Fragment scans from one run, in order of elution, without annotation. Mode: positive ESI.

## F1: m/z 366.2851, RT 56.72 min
M/Z|height
56.9300|93
58.9040|63
81.0630|17
88.0241|32
94.9890|16
98.9341|15
101.0720|100
115.0340|61
120.9400|14
142.1141|22
146.1400|17
156.9620|48
193.0020|14
198.0630|18
236.8361|22
244.9491|16
253.8750|20
259.8800|21
280.9800|27
306.1890|19
348.3430|30
349.1490|18

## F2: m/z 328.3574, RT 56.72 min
M/Z|height
56.9950|5
85.0151|4
91.0660|7
221.1241|75
224.9990|30
239.0430|100

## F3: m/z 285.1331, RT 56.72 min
M/Z|height
55.0071|12
56.9701|24
62.9911|10
88.0570|11
99.0080|29
123.0060|8
125.0210|9
132.0380|11
142.0000|20
143.0640|10
143.9680|18
157.8860|9
159.9950|100
160.9520|15
169.9971|24
171.9931|14
188.0300|12
213.8790|12
215.9780|68
233.9000|15
244.0080|12
270.9480|9

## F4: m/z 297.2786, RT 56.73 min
M/Z|height
54.9510|17
56.9271|16
68.9881|9
71.0261|7
72.9650|24
75.0100|6
80.9871|9
83.0690|8
91.0210|23
225.1000|31
226.1170|16
227.0141|100
229.0690|21
280.9930|10
283.0750|16

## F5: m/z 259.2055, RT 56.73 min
M/Z|height
54.9691|37
56.9110|28
95.1250|47
99.0380|34
100.9601|61
110.9710|54
111.8970|19
120.9601|21
123.1200|72
128.9990|60
157.1470|27
161.0571|20
162.9621|28
174.9360|48
185.0390|27
189.0941|37
199.0230|24
200.1691|21
203.0841|29
212.9100|27
217.0080|100
241.1050|23

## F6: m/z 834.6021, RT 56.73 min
M/Z|height
125.0760|7
184.0300|100
239.1040|7
264.9620|6
269.8300|8
299.0980|6
300.2360|6
354.9391|13
356.0320|8
356.9590|18
416.8320|8
464.2080|6
496.0160|7
536.8710|5
612.5540|7
635.2231|8
651.4651|9
670.1390|15
713.9611|9
718.4140|9
774.5990|10
775.8541|5

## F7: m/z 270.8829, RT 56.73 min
M/Z|height
54.9830|21
56.8990|46
57.9240|33
71.0200|28
81.0600|34
88.0660|46
98.9970|29
100.9940|18
109.1371|17
123.0500|29
130.0570|87
134.9880|20
142.0540|100
172.9071|23
189.1581|17
197.1700|23
198.8420|61
211.1861|20
219.1020|19
227.8000|19
228.9921|64
253.0690|21

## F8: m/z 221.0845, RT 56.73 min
M/Z|height
73.0071|22
74.9771|12
91.0810|24
93.0940|11
109.0421|5
120.9940|4
149.0310|100
177.0110|7
209.0100|7

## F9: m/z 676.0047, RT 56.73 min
M/Z|height
126.9120|9
355.8130|21
370.9371|13
383.8390|69
398.7970|12
399.4671|11
405.0680|15
425.4900|12
425.8790|39
440.7780|10
467.7180|48
469.2061|11
482.8440|14
509.7230|38
510.0350|31
510.3940|12
511.0231|10
524.9451|55
552.0421|100
552.6120|17
554.0060|11
555.0720|11

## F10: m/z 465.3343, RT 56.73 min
M/Z|height
68.9910|20
71.0000|19
85.9120|22
134.8501|18
179.1540|16
190.8620|40
217.9611|18
223.1700|23
233.1741|14
250.9440|15
347.2301|19
347.8860|21
360.9561|100
362.0290|25
362.9841|83
407.1210|15
412.1780|16
432.8720|32
433.2080|62
435.5150|18
448.1581|40
449.1681|15

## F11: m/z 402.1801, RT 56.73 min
M/Z|height
56.9941|29
71.0740|19
85.0920|22
148.9320|47
151.0950|22
167.9200|20
221.9241|26
223.1690|29
224.0220|38
226.0880|66
226.9810|100
227.8811|36
228.8791|24
239.1610|20
240.0510|48
241.0390|44
242.1490|32
296.9520|24
297.9410|59
298.2900|20
299.9120|22
302.0900|18

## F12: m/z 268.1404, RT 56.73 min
M/Z|height
57.0091|17
58.9210|12
71.0270|9
83.0361|6
94.9911|14
99.0611|24
109.0090|18
110.0930|6
117.9181|7
125.1171|12
138.9871|8
141.0561|10
144.8601|6
152.9540|8
168.8580|11
194.0651|7
194.8590|7
195.2210|9
197.0500|12
211.1440|100
223.2190|14
240.2781|10

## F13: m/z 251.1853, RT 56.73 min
M/Z|height
56.9541|59
59.0050|100
59.9840|42
98.9090|11
100.9860|23
118.0090|14
120.0370|11
135.0221|11
148.9640|19
150.0200|16
150.8960|15
152.1230|17
170.0201|18
179.0151|17
180.0640|14
191.0421|19
196.1600|76
197.9090|35
208.1630|22
224.1261|22
234.0870|27
235.0360|62

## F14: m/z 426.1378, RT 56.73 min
M/Z|height
85.0210|9
87.0380|8
97.0141|7
98.9321|8
100.9970|27
142.0060|9
181.9570|21
228.9510|89
231.0521|11
268.1461|27
270.9741|100
276.0431|7
288.2540|7
288.9651|13
336.0410|8
348.9810|32
353.9820|10
355.1240|7
356.0270|23
383.9230|6
384.7890|9
408.2211|10

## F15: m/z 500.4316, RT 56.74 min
M/Z|height
59.0340|13
74.0281|100
84.1020|4
102.0761|10
124.0660|4
203.0210|25
239.0230|4
254.7970|6
271.9781|8
282.0110|7
353.1250|6
429.0401|9
431.8540|4
454.3170|6
456.4980|4
459.9810|7
469.5020|5

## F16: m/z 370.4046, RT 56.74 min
M/Z|height
57.0600|6
73.0520|13
85.0030|7
91.0020|7
99.0670|6
149.0511|100
149.9410|59
166.9451|74
167.9731|56
227.0320|7
281.1660|7
281.9181|17
282.2841|8
282.7341|4
283.7030|7
284.0650|5
299.0571|24
299.7600|19
300.1570|90
328.1530|21
357.0350|4

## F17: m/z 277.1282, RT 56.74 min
M/Z|height
56.9871|47
80.9980|12
95.0160|13
99.0060|9
109.1450|10
123.0060|9
133.0560|8
137.1551|9
156.9651|42
159.0560|30
163.1310|10
165.0441|10
171.0530|13
177.0000|12
183.1911|8
192.9551|9
201.1230|12
217.1710|14
221.1570|35
231.0960|9
235.1951|100
259.0521|9

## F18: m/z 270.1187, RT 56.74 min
M/Z|height
54.9311|41
55.9441|10
57.0000|33
71.0141|18
81.0001|7
81.9620|4
99.0561|100
100.0220|46
102.9300|9
125.0890|6
154.0080|4
158.1610|21
180.9361|7
197.7871|12
199.9770|19
207.9301|8
210.0881|7
225.8591|5
228.0990|63

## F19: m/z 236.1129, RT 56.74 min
M/Z|height
44.9140|6
55.9271|13
56.9881|48
58.0371|18
77.1101|10
95.0180|31
102.0220|6
104.0280|17
105.0230|11
107.0531|6
109.0930|6
110.0740|5
133.0320|9
135.1480|5
140.9500|52
156.9680|6
178.9441|7
180.0240|38
218.1701|9
218.9601|100

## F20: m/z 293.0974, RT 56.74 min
M/Z|height
56.9841|11
59.0300|16
83.0440|4
84.0751|5
85.0451|8
95.0580|5
101.0260|100
111.1380|6
121.1100|6
123.0050|62
145.1710|5
148.9810|15
151.0120|5
162.9481|6
180.9921|4
189.0701|8
193.0640|6
197.0411|6
202.0741|20
207.9730|14
237.1251|5
250.8960|4

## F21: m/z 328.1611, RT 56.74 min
M/Z|height
99.0220|100
174.8941|10
177.0150|7
221.0590|7
222.0011|15
226.0170|6
239.8560|10
240.1911|11
311.2610|4

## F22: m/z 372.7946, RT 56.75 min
M/Z|height
73.0200|48
74.0541|6
75.0050|15
91.0810|65
92.9861|16
148.9210|5
151.0500|12
166.9090|6
169.0150|10
269.2090|6
270.9030|13
284.9720|13
285.3200|6
285.9180|10
286.9601|100
301.1920|9
303.1960|7
344.7180|10
354.9590|14
356.7930|19
357.1560|23
359.0630|15

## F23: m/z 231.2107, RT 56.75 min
M/Z|height
54.9951|61
56.9680|100
69.8810|37
80.9710|80
101.0490|48
109.0040|58
110.9790|70
119.1301|58
121.0041|49
122.9480|46
129.0621|40
143.1360|46
145.0020|67
147.0260|51
148.9651|81
160.9800|79
170.9650|38
175.1030|48
185.0900|56
189.1410|58
203.1420|69
213.1110|43

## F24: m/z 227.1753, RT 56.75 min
M/Z|height
54.9271|100
72.9560|19
83.0411|52
94.9750|5

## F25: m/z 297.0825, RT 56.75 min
M/Z|height
54.9260|51
57.0090|42
58.0121|14
72.9270|26
81.0070|14
85.0111|29
86.8990|26
91.0100|49
99.0600|27
142.0480|14
181.8380|15
203.8311|13
224.1750|13
225.1520|24
225.8830|27
226.2750|30
227.0470|96
228.0710|100
229.9931|18
269.8900|14
281.2080|13
282.0991|17

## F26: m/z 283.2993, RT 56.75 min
M/Z|height
54.9230|10
88.1090|40
141.9940|100

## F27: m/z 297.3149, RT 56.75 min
M/Z|height
54.9290|32
56.9870|23
69.0600|10
71.0800|10
72.9470|20
75.0420|5
80.9940|22
83.0590|7
85.0300|6
91.0740|24
93.0790|6
99.0450|4
109.0040|5
225.0211|35
226.0360|16
227.1100|100
229.0460|21
281.0210|8
282.9590|10

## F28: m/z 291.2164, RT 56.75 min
M/Z|height
56.9901|100
58.9691|55
69.0530|27
71.0051|26
83.0760|24
94.9831|32
101.0131|26
104.9710|16
109.0711|20
120.9911|86
123.1390|46
179.0911|44
193.1191|20
196.9831|65
202.9420|30
213.0640|32
223.1480|18
231.2610|21
243.1710|17
249.2630|23
255.3030|38
273.1700|61

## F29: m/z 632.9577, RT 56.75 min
M/Z|height
356.3401|14
356.7461|29
384.7190|100
398.7350|12
399.9650|21
424.8251|17
426.8141|69
442.3361|14
468.8290|54
482.8741|13
483.3241|11
483.8690|20
496.0121|17
496.9990|13
510.8630|51
524.7760|11
525.5650|12
525.9710|34
552.9091|40
553.3290|11
604.8730|12
617.1620|15

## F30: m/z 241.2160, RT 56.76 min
M/Z|height
56.9691|61
69.0230|49
71.0450|43
81.0420|27
83.0401|58
85.0320|27
86.0290|19
90.9810|24
99.0880|21
105.0650|52
106.9661|19
114.0620|16
121.1080|19
125.0611|30
155.0210|20
157.1490|31
184.2061|16
185.1360|21
195.1110|16
197.0770|25
223.1170|100
225.1010|16

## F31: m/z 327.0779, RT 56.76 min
M/Z|height
73.0510|5
99.0231|10
221.1201|65
225.0520|34
226.9440|5
234.1160|6
239.0780|100

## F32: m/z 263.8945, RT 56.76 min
M/Z|height
101.1180|14
112.0860|21
113.9571|18
131.0281|18
134.1210|17
134.9100|13
139.9771|15
144.9791|30
161.9080|100
162.9910|24
163.8981|23
171.9190|20
188.1211|15
190.0030|14
196.9020|34
216.1991|21
216.8600|13
217.9211|69
219.0940|17
222.2840|15
240.0241|14
246.0150|35

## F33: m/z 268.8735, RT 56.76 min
M/Z|height
54.9711|22
81.0770|4
99.0810|100

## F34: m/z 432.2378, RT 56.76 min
M/Z|height
68.9970|11
91.0280|14
98.8821|58
110.9561|14
119.0380|100
132.9660|30
135.0530|73
150.0630|12
211.0840|13
213.0580|12
240.8610|11
267.0360|14
271.1700|11
280.9111|16
285.2121|11
286.1410|11
360.8651|18
361.3230|20
361.8820|44
362.3380|10
414.1700|11
415.0081|18

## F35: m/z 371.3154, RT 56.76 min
M/Z|height
73.0410|59
73.8941|11
74.9771|17
90.9501|74
93.0551|19
101.1220|9
101.9861|10
111.0330|25
112.1030|12
129.0441|20
130.1030|10
151.0271|12
166.9350|14
168.9791|12
271.0511|16
284.9911|48
286.0551|12
287.0010|100
300.8800|15
303.0110|20
355.1010|26
357.0251|47

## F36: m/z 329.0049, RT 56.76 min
M/Z|height
56.9340|6
85.0290|7
90.9961|100
95.0810|6
98.9810|45
148.9220|63
155.9441|4
169.0930|4
178.0480|4
191.0631|4
200.9090|10
221.1160|7
223.1150|37
225.0960|7
227.1771|17
238.8931|7
239.8681|7
241.0051|51
241.8631|7
270.0751|7
277.2970|5

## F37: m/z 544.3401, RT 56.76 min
M/Z|height
72.0880|10
85.9921|20
104.0630|89
183.8370|48
184.2100|100
214.2180|10
225.0750|9
235.2000|10
276.8170|9
342.1560|11
350.1701|8
363.9270|9
384.4520|24
386.2101|18
428.1951|18
484.1391|11
500.2520|11
508.0650|10
526.0180|8
526.4641|10
527.2501|11
531.1410|9

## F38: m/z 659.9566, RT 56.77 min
M/Z|height
86.1101|21
91.0280|23
107.8730|23
364.0871|26
382.0090|35
398.0680|25
402.7220|24
409.7230|68
441.0140|41
451.7681|28
466.8260|24
467.2050|26
493.4760|43
493.9571|48
497.4320|25
522.9760|52
527.5110|28
535.7170|25
536.1290|45
544.2640|25
603.6851|22
617.7470|100

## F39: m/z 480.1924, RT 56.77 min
M/Z|height
148.9311|21
167.0680|40
184.0710|19
223.1050|100
224.0740|30
224.8721|25
227.0231|68
228.0390|19
240.9960|35
241.3060|26
242.2141|20
283.0991|26
284.8900|23
293.8751|26
296.9860|28
298.9160|55
299.2530|31
301.0290|53
302.9490|16
323.7340|16
358.8130|32
373.0680|72

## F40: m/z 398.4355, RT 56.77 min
M/Z|height
57.0100|100
71.0530|25
72.0211|17
85.0510|48
86.9480|20
100.0820|27
110.0680|14
111.1330|37
138.8380|29
197.1000|16
203.0620|22
225.2410|17
271.8010|22
312.7591|34
317.1771|20
354.9160|45
357.0170|36
363.0871|15
370.4440|28
371.1310|20
380.6640|16
381.4610|30

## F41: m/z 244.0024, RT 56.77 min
M/Z|height
55.0091|35
58.0290|9
72.9990|13
83.0161|45
84.9301|12
103.0710|8
112.0551|38
116.9591|6
130.0280|18
131.9490|18
133.9990|6
157.9620|22
159.9460|100
161.9760|9
169.9870|10
186.0040|8
188.0190|7
213.8860|12
216.0291|43
231.9850|4
234.0390|8

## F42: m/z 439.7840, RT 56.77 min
M/Z|height
69.9840|17
71.0150|18
220.0881|50
243.1641|60
253.8680|19
262.2530|27
303.9520|42
328.7990|17
332.8540|31
334.7690|55
335.2430|43
358.9621|18
367.1250|35
370.0161|100
373.7541|24
384.1820|34
392.8351|26
393.6640|28
397.4360|30
397.8540|27
414.0790|30
416.7470|17

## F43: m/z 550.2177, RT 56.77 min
M/Z|height
148.9801|23
221.1180|45
221.9490|36
223.0420|55
224.0491|27
224.9540|30
225.8380|19
226.9790|29
227.2900|23
239.0820|62
240.1300|100
240.9010|44
296.1070|22
298.2530|20
299.1660|22
301.0431|33
372.1300|43
384.7520|71
385.1541|25
426.6510|31
427.1051|21
468.7200|28

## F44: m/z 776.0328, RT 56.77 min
M/Z|height
384.6820|55
396.7991|31
398.8331|36
426.7541|68
427.1230|39
441.8961|38
468.8620|95
472.8591|43
482.7141|31
483.7090|36
510.7110|85
511.0591|98
514.6951|60
525.7720|45
542.5571|30
542.9780|100
564.7800|36
578.9790|50
591.9850|53
606.1091|63
715.8220|36
716.1610|59

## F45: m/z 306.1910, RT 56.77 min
M/Z|height
73.0330|5
99.0370|100
111.0531|6
112.0561|6
113.0200|8
121.1250|5
144.9620|5
161.9700|16
162.9700|7
164.0530|14
164.9381|7
173.0931|5
217.9011|10
219.0380|7
219.8570|6
227.0421|4
245.8611|7
260.0930|7
263.8930|6
287.8640|4

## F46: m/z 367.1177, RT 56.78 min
M/Z|height
56.8900|4
84.9460|18
87.0660|11
99.0440|4
101.0121|100
152.0530|5
196.9640|12
198.0491|6
226.0390|8
243.0590|6
243.8900|14
244.8580|11
245.2720|8
280.0230|6
324.2541|8
350.3200|6

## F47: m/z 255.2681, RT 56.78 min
M/Z|height
42.9730|12
55.0240|38
56.9841|100
69.0770|56
70.9530|41
81.0811|29
82.9610|37
85.0910|28
92.9510|16
95.0790|28
97.0900|23
98.9891|30
114.0540|19
121.0120|25
131.0180|11
133.1111|12
135.0210|11
137.0331|13
142.1040|32
195.0690|15
199.1810|20
227.1920|22

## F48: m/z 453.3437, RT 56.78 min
M/Z|height
100.0210|16
111.0961|11
128.9710|16
182.2090|18
193.1850|12
209.1150|38
210.1500|37
225.9220|24
227.9390|15
229.1240|12
254.1340|12
290.8650|17
305.1020|11
307.3651|12
311.9400|11
326.1000|22
336.9480|14
366.1000|23
389.7331|22
411.1110|21
435.2671|100
444.5370|17

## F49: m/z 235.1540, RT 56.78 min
M/Z|height
56.9600|93
95.0700|6
101.1100|5
123.0391|6
147.0260|5
179.0860|100

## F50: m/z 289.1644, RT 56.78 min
M/Z|height
54.9290|27
64.8921|17
81.0450|15
99.0270|100
109.0250|16
119.0060|18
120.9030|11
133.0260|17
144.1340|11
163.0290|11
163.9301|23
177.0710|13
197.1310|14
213.0941|16
215.1581|12
217.1180|13
219.9841|20
228.9620|60
229.9591|12
233.2540|13
243.1031|14
271.0850|34

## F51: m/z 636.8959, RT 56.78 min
M/Z|height
273.9471|28
305.2090|26
356.9500|44
358.0161|25
400.8750|37
406.2560|24
428.8611|31
440.1420|24
442.7281|33
443.4150|39
454.9610|23
461.3380|23
470.9010|100
484.8270|48
485.7881|72
498.8290|40
511.8530|61
512.6530|24
528.4090|37
586.9990|25
591.0931|23
636.9000|23

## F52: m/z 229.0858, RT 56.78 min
M/Z|height
54.9600|12
56.9930|7
66.9550|6
68.9750|21
83.0730|6
88.0731|10
95.0621|6
97.0520|4
100.0800|100
101.0390|5
108.0090|5
109.1090|6
114.1540|15
115.1420|18
141.9220|4
151.0381|9
173.0791|5

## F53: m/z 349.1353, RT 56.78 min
M/Z|height
56.9480|21
58.8880|4
71.0540|6
80.9550|5
113.0770|4
146.9610|100
148.9520|24
204.7651|5
213.0240|6
228.9030|46
271.1410|10
289.3081|6
303.2330|7
304.1640|7
304.9541|6
320.7180|6
330.9890|7
331.3500|4

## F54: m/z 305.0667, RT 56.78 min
M/Z|height
54.9260|6
68.9581|32
72.9830|4
98.9630|14
111.1360|100
113.0200|19
134.0050|4
157.8190|7
159.9380|35
170.0560|10
172.0130|10
199.1420|5
215.1660|7
216.0791|16
218.8801|5
232.8680|5

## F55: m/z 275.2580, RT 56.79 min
M/Z|height
80.9700|13
83.0800|16
85.0581|28
89.0211|17
95.0651|18
105.0680|100
111.1060|13
139.1421|13
147.0060|23
151.1001|15
155.0870|19
157.0441|14
161.1650|23
173.0881|31
174.9590|14
177.1911|32
185.9270|13
187.0300|16
196.9950|46
215.2300|14
229.9330|25
257.0770|89

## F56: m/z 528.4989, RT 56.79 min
M/Z|height
62.9051|15
72.0320|19
104.0450|45
114.8380|16
128.0650|17
177.1140|20
184.0011|100
225.8891|24
240.2920|29
258.1781|27
302.0680|15
307.7480|15
335.2390|49
337.1320|25
345.2310|23
375.3260|28
439.7080|17
471.2440|18
482.9970|21
498.3011|29
510.2680|18
511.5190|18

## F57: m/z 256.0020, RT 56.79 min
M/Z|height
56.9571|100
70.9950|40
81.0880|44
83.0771|38
84.0681|60
88.0290|42
89.0130|96
114.1411|39
118.9960|42
130.0690|39
141.0190|80
154.0360|38
165.0240|41
169.9681|36
184.1381|43
186.1611|67
196.1890|73
197.9291|64
199.1260|75
200.0170|42
210.1701|55
214.1550|56

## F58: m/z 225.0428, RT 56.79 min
M/Z|height
59.9180|14
72.9791|25
74.0570|15
75.0340|17
77.8820|67
85.9961|12
90.9711|22
93.0451|10
93.9031|16
95.0261|10
118.0230|72
121.9891|49
139.9440|100
146.0001|9
148.9840|51
149.8640|81
151.9480|11
164.0781|9
167.9991|19
181.8151|12
196.2141|20
197.9360|9

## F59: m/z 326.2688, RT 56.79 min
M/Z|height
58.9561|100
69.0060|8
70.0550|6
71.0300|18
84.9820|10
88.0361|23
88.9711|10
95.0381|10
97.9610|7
115.1080|8
117.0431|21
121.1550|25
129.0321|6
136.8990|8
179.0450|6
183.0480|31
192.0471|7
223.0050|5
226.0450|8
242.0240|27
269.1410|6
273.3271|6

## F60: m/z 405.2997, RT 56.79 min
M/Z|height
57.0090|36
70.9770|71
85.0610|20
91.0870|19
92.0391|17
148.8941|100
167.9430|34
222.0851|81
223.1601|34
224.0881|51
224.9781|51
225.9500|68
227.0320|78
228.0300|44
240.0771|37
241.0380|66
242.1590|26
297.9070|49
298.2340|40
301.9821|23
316.0310|23
387.4260|19

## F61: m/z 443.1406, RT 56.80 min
M/Z|height
57.0351|8
71.0220|10
121.1020|5
139.0791|14
185.0800|23
203.1440|100

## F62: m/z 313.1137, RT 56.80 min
M/Z|height
56.9870|6
81.0691|41
90.9940|100
92.0441|62
99.0300|9
148.9680|48
149.9671|34
225.1620|76
226.0220|6

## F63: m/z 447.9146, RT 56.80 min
M/Z|height
70.8900|13
73.0211|42
74.0991|12
91.0430|23
98.9250|100
139.0310|10
149.1570|48
167.0801|31
168.9850|13
169.9581|12
208.9371|88
210.9421|46
213.1130|10
225.0500|15
319.0510|11
320.9910|33
342.7590|10
359.9650|25
360.9720|87
361.9030|76
362.2610|19
430.8640|16

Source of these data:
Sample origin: Homo sapiens
Acquired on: Orbitrap Eclipse
Sample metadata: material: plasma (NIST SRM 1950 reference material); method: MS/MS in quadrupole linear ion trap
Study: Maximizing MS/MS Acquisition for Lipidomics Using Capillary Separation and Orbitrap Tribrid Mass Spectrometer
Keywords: lipidomics, nanoLC, tribrid instrument
Repository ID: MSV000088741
